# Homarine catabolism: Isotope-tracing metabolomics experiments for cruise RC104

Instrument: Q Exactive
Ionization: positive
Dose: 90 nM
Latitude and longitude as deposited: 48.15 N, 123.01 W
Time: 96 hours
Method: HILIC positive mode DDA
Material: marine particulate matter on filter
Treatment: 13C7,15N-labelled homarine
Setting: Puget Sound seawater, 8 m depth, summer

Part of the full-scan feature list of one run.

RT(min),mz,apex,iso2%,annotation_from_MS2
2.29,263.1637,1.4e5,-,
2.29,245.1532,1.1e5,-,
2.29,450.2150,9.3e4,-,
2.29,321.1665,8.1e4,-,
2.29,299.2000,8.0e4,-,
2.29,193.1221,7.3e4,-,
2.31,217.1544,1.3e5,-,
2.34,370.1701,3.7e5,-,C14H28NO10+
2.34,227.1750,1.8e5,-,C12H23N2O2+
2.34,139.0752,1.1e5,-,C8H11O2+
2.34,359.2284,9.3e4,-,
2.34,93.0702,7.6e4,-,
2.34,157.0857,6.9e4,-,
2.36,202.1799,9.3e5,-,4-Hydroxy-1-(2-hydroxyethyl)-2;2;6;6-tetramethylpiperidine; C11H23NO2 [M+H]+
2.36,229.1543,3.0e5,-,
2.36,284.1335,3.0e5,-,C10H22NO8+
2.36,312.1647,2.8e5,-,
2.36,295.1647,2.5e5,-,C15H23N2O4+
2.36,205.1221,1.9e5,-,
2.36,267.1070,9.8e4,-,
2.36,286.2007,7.4e4,-,
2.36,318.2018,7.0e4,-,
2.36,288.1912,6.7e4,-,
2.38,203.1388,1.8e6,-,
2.38,151.0963,8.1e5,4,
2.38,168.1228,7.1e5,-,
2.38,217.1068,6.2e5,-,
2.38,237.1230,4.9e5,-,C12H17N2O3+
2.38,280.1750,4.2e5,-,
2.38,252.1437,4.0e5,-,C10H22NO6+
2.38,410.2013,4.0e5,-,
2.38,438.2327,2.3e5,-,
2.38,173.0806,2.3e5,-,
2.38,235.1172,2.0e5,-,
2.38,91.0546,1.8e5,-,
2.38,358.2217,1.6e5,-,
2.38,360.2373,1.6e5,-,
2.38,120.0808,1.6e5,-,
2.38,274.1756,1.5e5,-,
2.38,213.1118,1.2e5,-,
